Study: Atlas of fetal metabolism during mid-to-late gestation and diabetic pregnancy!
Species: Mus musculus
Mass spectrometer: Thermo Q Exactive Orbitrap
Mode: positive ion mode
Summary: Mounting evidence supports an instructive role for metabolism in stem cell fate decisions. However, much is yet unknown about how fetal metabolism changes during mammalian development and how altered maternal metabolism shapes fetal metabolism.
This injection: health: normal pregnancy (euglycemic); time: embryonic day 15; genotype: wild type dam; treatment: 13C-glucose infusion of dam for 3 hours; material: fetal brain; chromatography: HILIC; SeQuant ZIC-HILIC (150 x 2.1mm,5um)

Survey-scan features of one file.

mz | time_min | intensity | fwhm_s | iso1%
206.139 | 13.42 | 5.0e3 | 24 | -
451.118 | 13.48 | 7.3e4 | 21 | 28
473.100 | 13.48 | 3.6e4 | 21 | -
252.162 | 13.48 | 2.9e4 | 24 | -
189.064 | 13.48 | 2.9e4 | 14 | -
189.124 | 13.48 | 2.3e4 | 24 | -
201.972 | 13.48 | 1.3e4 | 167 | -
189.122 | 13.48 | 1.0e4 | 40 | -
189.148 | 13.48 | 9.9e3 | 59 | -
158.922 | 13.48 | 8.8e3 | 150 | -
244.932 | 13.48 | 7.8e3 | 167 | -
82.014 | 13.48 | 6.3e3 | 59 | -
421.320 | 13.48 | 6.1e3 | 120 | -
215.163 | 13.48 | 6.1e3 | 316 | -
214.180 | 13.48 | 5.0e3 | 95 | -
232.117 | 13.48 | 4.7e3 | 276 | -
190.131 | 13.53 | 5.5e4 | 28 | -
189.202 | 13.53 | 3.8e4 | 14 | -
189.105 | 13.53 | 2.9e4 | 24 | -
211.116 | 13.53 | 2.8e4 | 24 | -
400.222 | 13.53 | 1.3e4 | 20 | -
226.107 | 13.53 | 8.5e3 | 42 | -
215.076 | 13.53 | 7.1e3 | 303 | -
340.028 | 13.53 | 6.0e3 | 272 | -
122.970 | 13.53 | 4.9e3 | 28 | -
144.113 | 13.59 | 3.3e4 | 24 | -
165.070 | 13.59 | 8.6e3 | 264 | -
233.098 | 13.59 | 8.4e3 | 24 | -
201.112 | 13.59 | 7.0e3 | 341 | -
153.050 | 13.59 | 5.7e3 | 126 | -
171.120 | 13.59 | 5.1e3 | 95 | -
122.006 | 13.64 | 3.7e4 | 316 | -
189.067 | 13.64 | 2.7e4 | 17 | -
189.099 | 13.64 | 7.3e3 | 17 | -
331.001 | 13.64 | 4.8e3 | 62 | -
212.128 | 13.71 | 6.8e4 | 45 | -
189.205 | 13.71 | 2.5e4 | 20 | -
171.172 | 13.71 | 7.0e3 | 175 | -
136.075 | 13.71 | 4.7e3 | 38 | -
223.986 | 13.71 | 4.6e3 | 123 | -
306.180 | 13.71 | 4.5e3 | 63 | -
621.317 | 13.76 | 8.9e3 | 24 | -
245.149 | 13.76 | 3.8e3 | 35 | -
469.019 | 13.82 | 6.9e3 | 18 | -
274.958 | 13.88 | 7.8e4 | 28 | -
262.887 | 13.88 | 7.0e4 | 28 | -
284.869 | 13.88 | 3.9e4 | 28 | -
279.914 | 13.88 | 3.8e4 | 28 | -
306.851 | 13.88 | 1.1e4 | 28 | -
366.910 | 13.88 | 8.1e3 | 21 | -
473.975 | 13.88 | 6.6e3 | 14 | -
495.847 | 13.88 | 6.4e3 | 21 | -
320.927 | 13.88 | 6.1e3 | 25 | -
344.928 | 13.88 | 6.1e3 | 18 | -
212.011 | 13.94 | 6.9e4 | 14 | 7
212.177 | 13.94 | 5.8e4 | 35 | -
325.895 | 13.94 | 1.0e4 | 32 | -
104.099 | 13.94 | 7.8e3 | 94 | -
270.180 | 13.94 | 7.1e3 | 261 | -
360.905 | 13.94 | 6.6e3 | 21 | -
300.843 | 13.94 | 6.4e3 | 25 | -
392.286 | 13.94 | 5.4e3 | 85 | -
213.123 | 13.94 | 5.3e3 | 46 | -
118.090 | 13.94 | 4.8e3 | 28 | -
211.169 | 13.94 | 4.7e3 | 59 | -
142.122 | 13.94 | 4.6e3 | 286 | -
415.210 | 13.94 | 4.6e3 | 35 | -
81.045 | 13.94 | 4.2e3 | 49 | -
203.052 | 14.00 | 7.7e3 | 213 | -
621.443 | 14.00 | 6.7e3 | 49 | -
312.999 | 14.00 | 5.4e3 | 127 | -
212.081 | 14.05 | 2.1e4 | 272 | -
212.115 | 14.05 | 1.8e4 | 42 | -
490.892 | 14.05 | 5.6e3 | 21 | -
290.905 | 14.05 | 4.1e3 | 57 | -
212.013 | 14.18 | 6.9e4 | 67 | -
212.060 | 14.18 | 6.0e4 | 77 | -
257.149 | 14.18 | 2.1e4 | 337 | -
212.135 | 14.18 | 1.5e4 | 32 | -
212.050 | 14.18 | 1.5e4 | 25 | -
118.052 | 14.18 | 9.1e3 | 269 | -
220.177 | 14.18 | 5.0e3 | 71 | -
271.226 | 14.18 | 4.8e3 | 46 | -
161.092 | 14.18 | 4.5e3 | 28 | -
382.199 | 14.18 | 4.5e3 | 28 | -
268.103 | 14.18 | 4.4e3 | 92 | -
104.067 | 14.18 | 4.4e3 | 134 | -
354.924 | 14.23 | 9.6e4 | 28 | -
342.853 | 14.23 | 3.5e4 | 24 | -
364.835 | 14.23 | 2.9e4 | 28 | -
400.894 | 14.23 | 1.2e4 | 21 | -
342.201 | 14.23 | 8.3e3 | 88 | -
405.849 | 14.23 | 7.9e3 | 21 | -
100.040 | 14.23 | 4.7e3 | 130 | -
177.148 | 14.23 | 4.5e3 | 88 | -
178.903 | 14.23 | 4.2e3 | 28 | -
337.898 | 14.29 | 1.3e5 | 24 | -
359.880 | 14.29 | 3.5e4 | 24 | -
386.817 | 14.29 | 9.7e3 | 21 | -
212.120 | 14.29 | 8.7e3 | 32 | -
118.091 | 14.29 | 5.1e3 | 88 | -
468.857 | 14.29 | 4.8e3 | 17 | -
274.175 | 14.35 | 6.1e3 | 189 | -
709.933 | 14.35 | 6.0e3 | 39 | -
213.064 | 14.35 | 4.6e3 | 53 | -
143.070 | 14.35 | 4.3e3 | 35 | -
213.184 | 14.35 | 3.9e3 | 25 | -
197.009 | 14.47 | 9.5e3 | 268 | -
172.110 | 14.47 | 4.6e3 | 32 | -
288.252 | 14.47 | 4.4e3 | 141 | -
76.040 | 14.47 | 3.8e3 | 60 | -
212.174 | 14.52 | 5.2e4 | 42 | -
212.121 | 14.52 | 7.6e3 | 32 | -
621.192 | 14.52 | 5.6e3 | 28 | -
104.083 | 14.52 | 5.1e3 | 35 | -
202.917 | 14.52 | 4.8e3 | 39 | -
427.931 | 14.52 | 4.4e3 | 57 | -
205.118 | 14.52 | 4.1e3 | 35 | -
195.974 | 14.52 | 4.0e3 | 42 | -
212.071 | 14.59 | 1.2e4 | 92 | -
274.930 | 14.59 | 5.4e3 | 92 | -
220.132 | 14.59 | 4.7e3 | 64 | -
268.190 | 14.59 | 4.1e3 | 71 | -
377.925 | 14.59 | 3.8e3 | 28 | -
304.936 | 14.64 | 4.9e3 | 50 | -
218.935 | 14.64 | 4.7e3 | 161 | -
286.200 | 14.64 | 4.4e3 | 106 | -
434.891 | 14.77 | 2.2e4 | 25 | -
439.847 | 14.77 | 6.9e3 | 14 | -
169.047 | 14.77 | 5.5e3 | 206 | -
123.007 | 14.77 | 5.1e3 | 224 | -
417.864 | 14.82 | 9.8e3 | 25 | -
143.048 | 14.82 | 7.8e3 | 299 | -
497.886 | 14.82 | 7.5e3 | 21 | -
200.201 | 14.82 | 4.2e3 | 53 | -
199.014 | 14.88 | 4.6e3 | 42 | -
175.107 | 14.88 | 4.4e3 | 32 | -
379.899 | 14.88 | 4.1e3 | 21 | -
142.052 | 14.94 | 4.7e3 | 99 | -
216.159 | 14.94 | 4.0e3 | 71 | -
279.092 | 14.94 | 3.8e3 | 39 | -
206.139 | 14.94 | 3.8e3 | 53 | -
212.078 | 15.00 | 1.1e4 | 88 | -
162.112 | 15.00 | 7.0e3 | 334 | -
153.091 | 15.00 | 5.1e3 | 115 | -
118.082 | 15.00 | 4.8e3 | 266 | -
121.973 | 15.00 | 4.5e3 | 117 | -
211.169 | 15.00 | 3.9e3 | 28 | -
406.221 | 15.00 | 3.8e3 | 35 | -
290.034 | 15.06 | 1.1e4 | 289 | -
226.107 | 15.06 | 5.0e3 | 164 | -
283.282 | 15.06 | 4.5e3 | 46 | -
261.120 | 15.11 | 3.5e4 | 320 | 13
277.094 | 15.11 | 1.0e4 | 251 | -
104.099 | 15.11 | 7.7e3 | 203 | -
340.040 | 15.11 | 5.0e3 | 25 | -
353.206 | 15.11 | 3.8e3 | 25 | -
367.910 | 15.11 | 3.7e3 | 21 | -
237.123 | 15.11 | 3.7e3 | 28 | -
212.177 | 15.18 | 6.0e4 | 98 | -
291.068 | 15.18 | 1.4e4 | 275 | -
193.094 | 15.24 | 6.3e4 | 279 | -
212.010 | 15.24 | 4.9e4 | 25 | -
209.068 | 15.24 | 3.7e4 | 262 | -
321.912 | 15.24 | 4.3e3 | 18 | -
202.917 | 15.29 | 4.2e3 | 18 | -
212.014 | 15.36 | 5.4e4 | 28 | -
128.082 | 15.36 | 3.9e3 | 73 | -
172.110 | 15.41 | 4.1e3 | 21 | -
83.061 | 15.41 | 4.0e3 | 81 | -
271.226 | 15.41 | 3.8e3 | 14 | -
212.117 | 15.47 | 1.1e4 | 21 | -
194.098 | 15.47 | 5.2e3 | 134 | -
84.045 | 15.47 | 4.6e3 | 81 | -
279.092 | 15.53 | 3.7e3 | 14 | -
104.059 | 15.59 | 6.0e3 | 129 | -
313.933 | 15.59 | 4.3e3 | 83 | -
138.066 | 15.64 | 4.9e3 | 63 | -
137.980 | 15.64 | 4.8e3 | 115 | -
211.169 | 15.64 | 4.3e3 | 28 | -
161.050 | 15.64 | 4.0e3 | 24 | -
156.138 | 15.64 | 3.9e3 | 49 | -
212.128 | 15.70 | 6.1e4 | 42 | 8
370.981 | 15.70 | 1.7e4 | 248 | -
280.983 | 15.70 | 9.9e3 | 268 | -
104.082 | 15.70 | 6.1e3 | 153 | -
447.345 | 15.70 | 5.1e3 | 88 | -
144.138 | 15.70 | 5.0e3 | 62 | -
262.124 | 15.70 | 3.6e3 | 17 | -
157.028 | 15.76 | 9.7e3 | 350 | -
239.963 | 15.76 | 7.3e3 | 286 | -
146.117 | 15.76 | 4.9e3 | 52 | -
150.026 | 15.76 | 4.1e3 | 129 | -
100.040 | 15.76 | 4.0e3 | 48 | -
213.181 | 15.76 | 3.6e3 | 56 | -
212.062 | 15.82 | 5.8e4 | 63 | -
375.936 | 15.82 | 2.6e4 | 255 | 17
384.220 | 15.82 | 5.2e3 | 133 | -
271.226 | 15.82 | 5.0e3 | 24 | -
216.159 | 15.82 | 4.3e3 | 83 | -
104.074 | 15.82 | 4.0e3 | 94 | -
259.962 | 15.82 | 4.0e3 | 28 | -
432.886 | 15.87 | 9.5e3 | 268 | -
331.943 | 15.87 | 6.2e3 | 175 | -
334.960 | 15.87 | 4.9e3 | 140 | -
212.141 | 15.94 | 6.5e3 | 25 | -
200.128 | 15.94 | 6.3e3 | 290 | -
541.042 | 15.94 | 5.4e3 | 164 | -
220.132 | 15.94 | 5.0e3 | 66 | -
220.177 | 15.94 | 4.7e3 | 62 | -
88.058 | 15.94 | 3.5e3 | 24 | -
212.012 | 15.99 | 6.1e4 | 28 | -
100.025 | 15.99 | 4.3e3 | 94 | -
193.001 | 15.99 | 4.1e3 | 60 | -
112.076 | 15.99 | 3.7e3 | 45 | -
212.130 | 16.05 | 5.6e4 | 21 | -
90.111 | 16.05 | 9.6e3 | 293 | -
212.049 | 16.05 | 8.6e3 | 24 | -
190.144 | 16.05 | 5.5e3 | 237 | -
118.091 | 16.05 | 4.9e3 | 163 | -
245.149 | 16.05 | 4.4e3 | 84 | -
226.179 | 16.05 | 4.1e3 | 52 | -
84.045 | 16.05 | 4.1e3 | 38 | -
373.944 | 16.11 | 1.6e4 | 203 | -
172.169 | 16.11 | 4.4e3 | 80 | -
169.086 | 16.16 | 5.0e3 | 27 | -
247.982 | 16.22 | 9.2e3 | 213 | -
453.901 | 16.22 | 8.0e3 | 196 | -
275.977 | 16.22 | 7.7e3 | 259 | -
300.194 | 16.22 | 5.3e3 | 111 | -
251.054 | 16.22 | 5.0e3 | 209 | -
198.943 | 16.22 | 4.8e3 | 48 | -
136.075 | 16.22 | 4.7e3 | 208 | -
171.120 | 16.22 | 4.7e3 | 115 | -
348.977 | 16.22 | 4.1e3 | 31 | -
135.080 | 16.22 | 4.1e3 | 80 | -
346.981 | 16.28 | 3.7e4 | 207 | -
378.899 | 16.28 | 2.1e4 | 203 | -
155.990 | 16.28 | 5.8e3 | 136 | -
325.960 | 16.28 | 5.2e3 | 157 | -
184.133 | 16.28 | 5.1e3 | 251 | -
198.016 | 16.28 | 4.4e3 | 80 | -
437.924 | 16.33 | 8.7e3 | 251 | -
245.019 | 16.33 | 4.7e3 | 157 | -
367.910 | 16.33 | 4.2e3 | 55 | -
91.054 | 16.33 | 4.2e3 | 80 | -
289.933 | 16.33 | 4.1e3 | 80 | -
212.064 | 16.39 | 3.4e4 | 21 | -
294.024 | 16.39 | 1.1e4 | 186 | -
118.120 | 16.39 | 8.4e3 | 153 | -
166.050 | 16.39 | 4.6e3 | 31 | -
277.957 | 16.45 | 1.3e4 | 196 | -
212.069 | 16.45 | 8.3e3 | 147 | -
471.882 | 16.45 | 4.4e3 | 32 | -
174.149 | 16.45 | 4.3e3 | 121 | -
212.117 | 16.51 | 1.3e4 | 35 | -
146.117 | 16.51 | 4.6e3 | 97 | -
213.123 | 16.51 | 3.9e3 | 21 | -
137.984 | 16.57 | 3.4e4 | 316 | -
221.016 | 16.57 | 1.3e4 | 286 | -
545.997 | 16.57 | 8.2e3 | 245 | -
347.980 | 16.57 | 6.1e3 | 157 | -
352.936 | 16.57 | 5.9e3 | 196 | -
355.944 | 16.57 | 5.6e3 | 136 | -
260.997 | 16.57 | 5.5e3 | 125 | -
183.098 | 16.57 | 5.3e3 | 203 | -
298.959 | 16.57 | 5.2e3 | 38 | -
177.148 | 16.57 | 4.7e3 | 97 | -
161.050 | 16.57 | 4.5e3 | 111 | -
459.906 | 16.57 | 4.3e3 | 66 | -
156.138 | 16.57 | 4.0e3 | 21 | -
251.977 | 16.63 | 2.3e4 | 206 | -
216.047 | 16.63 | 1.0e4 | 220 | -
256.983 | 16.63 | 1.0e4 | 268 | -
179.010 | 16.63 | 5.0e3 | 165 | -
299.955 | 16.63 | 4.8e3 | 91 | -
143.070 | 16.63 | 4.4e3 | 70 | -
375.924 | 16.63 | 4.2e3 | 53 | -
110.071 | 16.63 | 4.2e3 | 45 | -
283.282 | 16.63 | 4.0e3 | 52 | -
212.060 | 16.68 | 6.0e4 | 42 | -
452.879 | 16.68 | 1.4e4 | 231 | -
212.078 | 16.68 | 1.1e4 | 124 | -
240.047 | 16.68 | 8.5e3 | 252 | -
102.013 | 16.68 | 7.9e3 | 240 | -
538.838 | 16.68 | 6.9e3 | 153 | -
259.962 | 16.68 | 3.8e3 | 55 | -
212.178 | 16.74 | 6.4e4 | 63 | 6
351.936 | 16.74 | 4.1e4 | 203 | -
297.959 | 16.74 | 3.6e4 | 234 | -
174.001 | 16.74 | 1.7e4 | 213 | -
352.970 | 16.74 | 7.1e3 | 224 | -
178.903 | 16.74 | 4.5e3 | 87 | -
141.051 | 16.80 | 4.1e4 | 330 | 12
198.001 | 16.80 | 3.8e4 | 228 | -
274.993 | 16.80 | 3.3e4 | 199 | -
250.993 | 16.80 | 3.3e4 | 206 | -
96.958 | 16.80 | 1.0e4 | 310 | -
311.944 | 16.80 | 9.4e3 | 203 | -
257.967 | 16.80 | 8.2e3 | 213 | -
156.002 | 16.80 | 7.8e3 | 135 | -
144.043 | 16.80 | 7.6e3 | 258 | -
316.990 | 16.80 | 5.6e3 | 188 | -
415.915 | 16.80 | 4.9e3 | 28 | -
379.898 | 16.80 | 4.3e3 | 80 | -
203.993 | 16.80 | 4.2e3 | 90 | -
288.195 | 16.80 | 3.8e3 | 24 | -
251.993 | 16.80 | 3.7e3 | 39 | -
212.127 | 16.86 | 6.5e4 | 48 | -
233.967 | 16.86 | 1.5e4 | 196 | -
419.914 | 16.86 | 6.4e3 | 132 | -
223.986 | 16.86 | 5.8e3 | 45 | -
304.936 | 16.86 | 4.7e3 | 83 | -
253.147 | 16.86 | 4.5e3 | 84 | -
205.118 | 16.86 | 4.5e3 | 73 | -
213.015 | 16.86 | 4.3e3 | 157 | -
394.967 | 16.86 | 4.0e3 | 28 | -
268.190 | 16.86 | 3.9e3 | 66 | -
173.017 | 16.92 | 1.9e4 | 195 | -
403.936 | 16.92 | 8.8e3 | 213 | -
199.979 | 16.92 | 7.5e3 | 199 | -
437.897 | 16.92 | 7.4e3 | 206 | -
180.002 | 16.92 | 6.4e3 | 174 | -
118.101 | 16.92 | 6.4e3 | 28 | -
352.920 | 16.92 | 5.1e3 | 161 | -
198.016 | 16.92 | 4.0e3 | 35 | -
172.169 | 16.92 | 4.0e3 | 17 | -
194.098 | 16.92 | 3.8e3 | 32 | -
197.016 | 16.97 | 7.3e4 | 227 | -
321.912 | 16.97 | 5.0e3 | 129 | -
199.996 | 17.03 | 1.2e4 | 213 | -
171.172 | 17.03 | 5.8e3 | 49 | -
450.009 | 17.03 | 5.6e3 | 142 | -
462.881 | 17.03 | 4.2e3 | 45 | -
282.972 | 17.03 | 4.0e3 | 94 | -
269.004 | 17.09 | 1.3e4 | 175 | -
223.979 | 17.09 | 5.7e3 | 199 | -
222.965 | 17.09 | 5.5e3 | 35 | -
150.026 | 17.09 | 3.6e3 | 21 | -
337.940 | 17.15 | 6.0e3 | 153 | -
175.107 | 17.15 | 4.2e3 | 28 | -
169.086 | 17.15 | 4.2e3 | 28 | -
268.103 | 17.15 | 4.1e3 | 31 | -
418.892 | 17.21 | 2.5e4 | 213 | 22
300.922 | 17.21 | 1.2e4 | 192 | -
222.946 | 17.21 | 7.2e3 | 188 | -
261.945 | 17.21 | 4.9e3 | 167 | -
220.177 | 17.21 | 4.1e3 | 35 | -
143.039 | 17.26 | 1.6e5 | 268 | -
273.959 | 17.26 | 5.2e4 | 213 | -
212.014 | 17.26 | 5.0e4 | 24 | -
219.982 | 17.26 | 3.5e4 | 220 | -
195.982 | 17.26 | 2.7e4 | 185 | -
212.053 | 17.26 | 1.8e4 | 215 | -
274.943 | 17.26 | 1.6e4 | 217 | -
438.839 | 17.26 | 8.9e3 | 188 | -
95.040 | 17.26 | 6.3e3 | 152 | -
199.014 | 17.26 | 5.7e3 | 108 | -
84.045 | 17.26 | 5.3e3 | 104 | -
179.010 | 17.26 | 5.2e3 | 28 | -
103.087 | 17.26 | 4.8e3 | 59 | -
212.115 | 17.32 | 1.1e4 | 111 | -
178.968 | 17.32 | 8.8e3 | 135 | -
356.005 | 17.32 | 5.9e3 | 220 | -
212.128 | 17.38 | 5.3e4 | 100 | 7
374.902 | 17.38 | 2.8e4 | 199 | 16
359.921 | 17.38 | 8.3e3 | 223 | -
244.933 | 17.38 | 6.0e3 | 87 | -
260.911 | 17.38 | 5.2e3 | 45 | -
271.226 | 17.38 | 4.3e3 | 59 | -
212.010 | 17.44 | 4.3e4 | 14 | -
212.068 | 17.44 | 9.9e3 | 45 | -
335.157 | 17.44 | 5.6e3 | 269 | -
122.970 | 17.44 | 5.5e3 | 216 | -
121.973 | 17.44 | 4.8e3 | 125 | -
212.059 | 17.50 | 5.2e4 | 28 | -
168.043 | 17.50 | 6.6e3 | 243 | -
536.861 | 17.50 | 6.4e3 | 217 | -
240.918 | 17.50 | 5.5e3 | 45 | -
140.959 | 17.50 | 5.5e3 | 279 | -
212.131 | 17.56 | 2.2e4 | 62 | -
126.052 | 17.56 | 1.7e4 | 87 | -
202.068 | 17.61 | 1.3e4 | 286 | -
212.072 | 17.61 | 1.1e4 | 125 | -
378.873 | 17.61 | 1.1e4 | 62 | -
217.081 | 17.61 | 7.7e3 | 340 | -
200.950 | 17.61 | 5.2e3 | 31 | -
153.050 | 17.61 | 5.1e3 | 153 | -
252.048 | 17.61 | 5.0e3 | 259 | -
110.071 | 17.61 | 3.9e3 | 28 | -
162.929 | 17.67 | 3.0e4 | 313 | -
296.925 | 17.67 | 2.9e4 | 121 | -
340.915 | 17.67 | 2.3e4 | 108 | -
212.135 | 17.67 | 1.3e4 | 48 | -
196.966 | 17.67 | 9.3e3 | 163 | -
198.961 | 17.67 | 6.6e3 | 80 | -
160.133 | 17.67 | 5.9e3 | 330 | -
167.046 | 17.67 | 5.8e3 | 199 | -
212.174 | 17.73 | 4.6e4 | 38 | -
212.063 | 17.73 | 4.1e4 | 21 | 9
